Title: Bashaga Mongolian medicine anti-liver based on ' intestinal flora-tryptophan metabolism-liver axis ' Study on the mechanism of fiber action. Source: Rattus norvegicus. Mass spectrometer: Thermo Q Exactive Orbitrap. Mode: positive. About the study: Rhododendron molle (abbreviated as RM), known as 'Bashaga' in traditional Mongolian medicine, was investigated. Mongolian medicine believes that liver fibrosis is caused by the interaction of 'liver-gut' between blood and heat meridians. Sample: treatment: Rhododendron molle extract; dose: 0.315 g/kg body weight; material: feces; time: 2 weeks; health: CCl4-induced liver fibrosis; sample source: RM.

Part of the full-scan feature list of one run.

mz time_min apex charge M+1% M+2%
505.4107 6.44 5.2e5 - - -
372.2617 6.44 3.9e5 - - -
247.1403 6.44 3.8e5 - - -
200.2276 6.44 3.4e5 - - -
285.2213 6.44 2.2e5 - - -
336.2378 6.44 2.0e5 - - -
443.2783 6.44 1.7e5 - - -
162.0550 6.47 1.8e6 - - -
330.3363 6.47 1.4e6 - - -
208.0604 6.47 1.2e6 - - -
457.3673 6.47 1.1e6 1 35 -
305.2109 6.47 1.1e6 - - -
421.3461 6.47 9.3e5 1 29 -
452.4207 6.47 9.0e5 1 36 -
620.3190 6.47 7.9e5 1 34 -
580.3265 6.47 6.7e5 - - -
615.3632 6.47 4.0e5 - - -
190.0499 6.47 4.0e5 - - -
528.3163 6.47 4.0e5 - - -
562.3169 6.47 2.7e5 - - -
267.2318 6.47 2.3e5 - - -
191.1065 6.47 2.3e5 - - -
274.2740 6.47 1.9e5 - - -
445.3675 6.47 1.7e5 - - -
437.1932 6.51 1.2e6 1 21 -
551.3589 6.51 7.6e5 - - -
432.2379 6.51 6.6e5 - - -
457.2544 6.51 5.7e5 - - -
389.3159 6.51 4.8e5 - - -
401.3049 6.51 4.5e5 - - -
151.0390 6.51 3.1e5 - - -
556.4466 6.51 2.1e5 - - -
649.5144 6.51 1.8e5 - - -
337.2348 6.55 2.0e6 1 17 -
122.5473 6.55 6.2e5 - - -
165.0911 6.55 5.5e5 - - -
460.2691 6.55 5.3e5 - - -
347.2215 6.55 3.9e5 - - -
250.1564 6.55 2.4e5 - - -
296.2300 6.55 2.4e5 - - -
320.2948 6.55 2.4e5 - - -
469.3310 6.58 1.5e6 1 41 -
390.3211 6.58 1.5e6 1 25 -
268.2998 6.58 7.9e5 1 23 -
499.3394 6.58 7.0e5 - - -
451.3203 6.58 6.5e5 - - -
584.4305 6.58 3.2e5 - - -
323.2578 6.58 3.2e5 - - -
225.1850 6.58 2.7e5 - - -
533.2921 6.58 2.1e5 - - -
516.3740 6.58 1.8e5 - - -
411.2893 6.62 1.0e6 1 32 -
389.2685 6.62 9.7e5 1 25 -
445.3044 6.62 9.4e5 1 26 -
184.0030 6.62 2.9e5 - - -
281.2951 6.62 2.6e5 - - -
151.0754 6.62 1.9e5 - - -
372.3107 6.62 1.8e5 - - -
431.3521 6.62 1.7e5 - - -
434.3352 6.62 1.7e5 - - -
409.3100 6.66 1.9e6 1 25 -
295.1905 6.66 9.5e5 - - -
630.4054 6.66 7.5e5 1 37 -
417.3363 6.66 5.9e5 - - -
407.2945 6.66 4.8e5 - - -
317.6799 6.66 4.7e5 - - -
488.3732 6.66 3.3e5 - - -
391.2992 6.66 2.9e5 - - -
599.3939 6.66 2.1e5 - - -
251.2003 6.66 2.0e5 - - -
397.2736 6.69 5.1e5 - - -
449.3256 6.69 4.1e5 - - -
110.5220 6.69 3.3e5 - - -
242.2840 6.69 2.6e5 - - -
426.3082 6.69 2.5e5 - - -
405.3112 6.73 1.7e6 1 23 -
399.2894 6.73 1.5e6 1 22 -
542.3168 6.73 1.2e6 - - -
445.2781 6.73 5.2e5 - - -
325.2736 6.73 4.9e5 - - -
225.1485 6.73 3.5e5 - - -
476.3724 6.73 3.2e5 - - -
352.2511 6.73 2.9e5 - - -
385.3101 6.73 2.8e5 - - -
774.4108 6.73 2.7e5 - - -
700.4107 6.73 2.2e5 - - -
300.2896 6.76 2.1e6 1 22 -
251.1641 6.76 1.4e6 - - -
367.2995 6.76 1.3e6 1 35 -
461.3631 6.76 7.6e5 - - -
358.3313 6.76 6.3e5 - - -
193.1588 6.76 6.0e5 - - -
452.2768 6.76 4.9e5 - - -
317.1747 6.76 4.7e5 - - -
456.3543 6.76 4.2e5 - - -
357.1671 6.76 3.4e5 - - -
335.1849 6.76 3.4e5 - - -
462.2587 6.76 3.3e5 - - -
422.2654 6.76 3.2e5 - - -
359.2579 6.76 3.1e5 - - -
